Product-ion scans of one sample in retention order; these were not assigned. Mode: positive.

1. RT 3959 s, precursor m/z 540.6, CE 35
541.0 2
536.9 1
535.6 6
534.7 100
522.8 12
509.4 2
491.0 1
326.9 8

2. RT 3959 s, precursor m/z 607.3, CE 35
607.0 100

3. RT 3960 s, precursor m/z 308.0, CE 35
307.7 100

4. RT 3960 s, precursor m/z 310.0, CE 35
309.7 100

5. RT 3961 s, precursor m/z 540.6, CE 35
541.0 1
536.4 2
534.7 100
532.9 1
522.9 12
509.4 1
491.0 2
326.9 9

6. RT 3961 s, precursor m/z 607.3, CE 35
607.0 100

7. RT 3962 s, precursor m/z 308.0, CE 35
307.7 100
290.9 1
288.8 1
279.8 1
266.8 1
262.8 1
250.1 1
211.8 1
184.0 1

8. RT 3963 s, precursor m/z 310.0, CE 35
309.6 100
293.1 1
291.9 1
290.0 1
288.8 1
273.1 1
268.7 1
263.7 1
256.8 1
251.8 1
250.9 1
222.9 1
209.8 1
190.0 1
186.0 1
138.9 1
127.0 1

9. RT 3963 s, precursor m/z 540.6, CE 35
536.8 1
535.9 3
534.7 100
525.5 2
524.0 2
522.8 11
491.0 1
326.9 6

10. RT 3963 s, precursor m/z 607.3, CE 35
607.0 100

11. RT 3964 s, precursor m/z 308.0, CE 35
307.7 100

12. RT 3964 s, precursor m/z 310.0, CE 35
309.6 100
307.7 1
307.0 1
292.8 1
291.9 1
289.8 1
281.7 1
272.9 1
263.8 1
246.9 1
224.1 1
220.9 1
206.2 1
178.8 1
161.9 1
132.9 1
122.9 1

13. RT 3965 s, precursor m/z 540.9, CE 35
541.0 1
539.4 2
537.3 1
536.1 4
534.8 100
525.3 2
523.9 2
522.9 8
491.0 1
328.0 1
326.9 5

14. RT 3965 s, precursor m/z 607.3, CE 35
607.0 100

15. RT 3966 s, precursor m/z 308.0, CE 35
307.7 100
298.9 1
290.9 1
290.0 1
287.8 1
280.7 1
280.1 1
279.3 1
270.7 1
250.0 1
233.0 1
218.8 1
177.0 1
172.0 1
142.9 1
110.0 1

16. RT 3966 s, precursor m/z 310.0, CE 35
309.7 100

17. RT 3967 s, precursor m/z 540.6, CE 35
540.9 2
536.3 2
534.7 100
525.5 1
522.8 12
509.3 1
491.2 2
326.9 9

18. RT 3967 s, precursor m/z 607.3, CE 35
607.0 100

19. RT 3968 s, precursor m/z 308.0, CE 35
307.7 100
305.7 1
289.8 1
287.3 1
279.8 1
273.2 1
203.9 1
202.9 1
187.8 1
178.9 1
176.9 1

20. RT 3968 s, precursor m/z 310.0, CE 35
309.6 100
306.8 1
301.0 1
290.7 1
281.8 1
279.0 1
263.8 1
253.9 1
249.2 1
245.8 1
226.0 1
207.9 1
197.0 1
179.8 1

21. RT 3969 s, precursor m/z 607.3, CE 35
607.0 100

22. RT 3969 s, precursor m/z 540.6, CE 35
541.0 1
534.8 100
522.9 9
522.2 1
509.4 1
491.1 2
326.9 7

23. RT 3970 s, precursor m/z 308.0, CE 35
307.7 100
305.0 1
298.7 1
295.8 1
290.8 1
289.9 1
288.0 1
284.3 1
280.8 1
279.8 1
272.8 1
266.7 1
265.8 1
262.3 1
249.9 1
243.8 1
206.8 1
156.8 1

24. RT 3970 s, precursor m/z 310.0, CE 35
309.7 100

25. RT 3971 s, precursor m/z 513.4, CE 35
513.1 9
496.1 8
495.1 100

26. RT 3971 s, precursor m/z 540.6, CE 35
537.5 1
536.6 1
534.7 100
525.2 1
522.9 9
522.3 2
509.4 1
491.2 1
326.9 8

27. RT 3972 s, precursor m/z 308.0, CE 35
307.7 100

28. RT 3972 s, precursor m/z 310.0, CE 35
309.7 100

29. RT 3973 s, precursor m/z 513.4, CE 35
513.0 8
496.1 7
495.1 100

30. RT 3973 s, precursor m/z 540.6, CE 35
537.6 1
534.7 100
525.5 2
522.9 10
522.2 1
509.4 1
491.1 1
326.9 8

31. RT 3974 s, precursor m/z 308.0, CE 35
307.6 100
298.9 1
293.9 1
290.8 1
289.7 1
282.0 1
280.2 1
272.7 1
265.7 1
252.9 1
239.8 1
192.9 1
113.0 1

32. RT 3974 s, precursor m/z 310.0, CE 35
309.7 100
298.1 1
293.0 1
291.8 1
281.8 1
268.8 1
267.8 1
263.7 1
235.7 1
225.9 1
138.9 1

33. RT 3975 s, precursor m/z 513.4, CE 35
513.0 8
496.2 7
495.1 100

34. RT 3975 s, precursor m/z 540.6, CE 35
540.8 2
537.2 1
536.1 3
534.7 100
525.4 2
524.0 1
522.8 11
509.4 2
491.0 1
326.8 8

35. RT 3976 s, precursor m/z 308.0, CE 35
307.7 100

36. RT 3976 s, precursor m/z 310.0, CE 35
309.7 100
299.9 1
294.9 1
292.9 1
292.0 1
291.0 1
287.9 1
281.8 1
278.8 1
267.8 1
252.0 1
250.0 1
240.0 1
192.9 1
167.9 1
163.9 1

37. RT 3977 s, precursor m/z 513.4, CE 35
496.1 5
495.1 100

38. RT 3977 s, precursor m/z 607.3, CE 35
607.0 100

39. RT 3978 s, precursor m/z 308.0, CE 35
307.7 100

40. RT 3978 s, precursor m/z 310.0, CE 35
309.6 100
306.8 1
292.0 1
291.2 1
281.8 1
241.8 1
205.9 1
195.9 1
153.9 1
140.0 1

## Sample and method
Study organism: Solanum lycopersicum
Acquired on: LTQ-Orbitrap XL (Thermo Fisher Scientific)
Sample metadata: tissue: fruit; ecotype: Micro-Tom; dev stage: stage 3 fruit
Project: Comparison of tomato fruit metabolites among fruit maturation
